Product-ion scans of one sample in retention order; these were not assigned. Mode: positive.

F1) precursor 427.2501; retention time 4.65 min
118.997; 1
164.984; 12
179.001; 22
247.065; 13
261.075; 3
261.088; 1
323.024; 1
329.140; 2
367.039; 1
427.253; 100

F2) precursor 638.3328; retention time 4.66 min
223.053; 2
271.205; 1
279.117; 2
321.031; 1
335.180; 2
453.121; 4
509.187; 14
565.248; 11
621.311; 100
638.339; 19

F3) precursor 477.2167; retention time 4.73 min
213.165; 5
215.141; 8
223.051; 18
271.209; 15
279.115; 30
305.037; 13
335.178; 49
361.098; 39
417.159; 100
477.219; 5

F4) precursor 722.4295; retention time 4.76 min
100.113; 1
102.129; 29
279.113; 1
335.177; 2
433.156; 2
453.121; 2
509.185; 8
565.248; 6
621.310; 100
722.425; 99

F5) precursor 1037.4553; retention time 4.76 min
335.184; 4
417.158; 25
509.185; 15
509.211; 2
565.242; 12
621.317; 100
622.317; 2
975.441; 4
1037.467; 74

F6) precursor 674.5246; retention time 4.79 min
184.076; 39
657.317; 14
657.333; 5
674.523; 100

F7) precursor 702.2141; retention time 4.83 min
223.064; 20
267.000; 19
281.052; 28
341.019; 41
355.071; 86
371.102; 79
429.090; 63
445.120; 57
667.176; 20
702.214; 100

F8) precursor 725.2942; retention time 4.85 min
102.128; 2
184.073; 6
552.074; 2
624.310; 1
624.326; 2
643.292; 100
683.228; 2
684.214; 2
684.242; 8
725.295; 47

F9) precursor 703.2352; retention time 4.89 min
342.018; 44
355.071; 89
356.070; 100
371.103; 79
372.102; 89
429.089; 46
430.088; 77
445.120; 45
446.122; 82
643.296; 67

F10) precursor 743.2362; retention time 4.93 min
59.062; 37
184.069; 50
184.080; 18
593.977; 33
623.269; 17
623.442; 100
643.274; 51
681.144; 17
716.512; 18
725.519; 72

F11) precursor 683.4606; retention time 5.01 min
59.064; 5
500.488; 2
511.192; 2
567.258; 4
610.273; 2
622.301; 2
623.312; 16
624.483; 5
666.347; 3
683.461; 100

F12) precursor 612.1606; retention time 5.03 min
207.032; 11
223.064; 20
267.001; 14
281.052; 100
297.083; 38
299.061; 8
355.071; 97
371.102; 42
595.140; 20
612.164; 90

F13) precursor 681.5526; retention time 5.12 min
184.076; 2
335.163; 2
468.484; 2
498.479; 15
509.186; 7
565.253; 7
621.312; 32
622.457; 4
622.482; 22
681.551; 100

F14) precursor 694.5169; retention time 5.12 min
155.014; 2
253.262; 4
280.258; 3
492.461; 3
492.475; 7
579.499; 6
579.533; 39
621.351; 3
664.990; 8
694.522; 100

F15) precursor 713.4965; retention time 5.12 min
59.063; 1
162.956; 1
184.071; 11
444.239; 4
475.267; 1
503.296; 2
654.419; 8
654.442; 8
713.499; 100

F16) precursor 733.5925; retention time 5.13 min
184.073; 37
238.143; 2
339.265; 1
414.298; 18
675.521; 6
675.546; 20
698.552; 1
715.579; 2
716.598; 1
733.584; 100

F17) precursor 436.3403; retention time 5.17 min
149.022; 80
167.033; 14
261.151; 12
279.159; 11
376.031; 5
391.286; 73
419.160; 17
419.313; 14
419.380; 5
436.341; 100

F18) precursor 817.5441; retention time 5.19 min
163.111; 5
219.174; 9
470.225; 4
526.293; 2
576.271; 14
632.334; 23
688.395; 52
744.458; 16
800.526; 6
817.552; 100

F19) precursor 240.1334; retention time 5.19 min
57.040; 1
85.042; 38
127.085; 72
127.096; 10
149.027; 20
157.986; 6
180.978; 4
198.092; 22
198.124; 9
240.137; 100

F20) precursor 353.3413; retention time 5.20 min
59.062; 7
69.072; 66
86.097; 4
127.089; 25
127.098; 8
285.291; 15
353.339; 100

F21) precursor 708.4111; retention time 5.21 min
88.113; 14
184.073; 2
494.500; 3
495.496; 5
501.486; 5
524.501; 4
525.507; 27
648.482; 4
649.489; 47
708.415; 100

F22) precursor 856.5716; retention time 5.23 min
184.074; 11
540.481; 13
664.464; 13
673.544; 4
697.482; 4
723.538; 6
753.531; 9
796.501; 4
798.583; 10
856.580; 100

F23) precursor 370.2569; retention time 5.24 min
118.922; 10
136.931; 5
162.946; 40
222.017; 16
239.143; 4
262.252; 25
355.254; 4
361.248; 26
361.763; 5
370.258; 100

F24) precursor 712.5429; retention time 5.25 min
184.073; 38
500.476; 8
518.497; 7
540.477; 33
664.466; 37
683.015; 6
701.562; 69
702.549; 5
702.583; 6
712.537; 100

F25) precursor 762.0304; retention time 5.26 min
540.481; 19
541.480; 13
664.459; 23
665.464; 25
680.423; 11
703.562; 12
723.544; 70
724.542; 56
732.026; 58
762.033; 100

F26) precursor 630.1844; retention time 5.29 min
207.032; 12
223.063; 22
267.000; 21
281.051; 29
297.080; 8
341.016; 7
355.071; 82
371.101; 93
445.117; 8
630.191; 100

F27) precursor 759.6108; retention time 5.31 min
184.074; 25
185.074; 1
516.475; 1
576.490; 2
640.462; 2
640.495; 1
699.537; 8
700.455; 3
701.560; 100
742.550; 1

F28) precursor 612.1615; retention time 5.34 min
207.032; 13
223.063; 22
266.999; 6
281.051; 100
297.083; 55
299.062; 7
355.071; 69
373.081; 7
595.136; 22
612.163; 52

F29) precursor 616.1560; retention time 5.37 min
281.048; 36
282.054; 34
283.050; 100
284.052; 41
285.045; 42
299.080; 51
357.066; 92
358.067; 45
359.068; 67
599.135; 51

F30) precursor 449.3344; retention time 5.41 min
59.064; 59
291.188; 2
301.108; 1
350.331; 4
366.193; 4
449.340; 100

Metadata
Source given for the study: Homo sapiens
Study: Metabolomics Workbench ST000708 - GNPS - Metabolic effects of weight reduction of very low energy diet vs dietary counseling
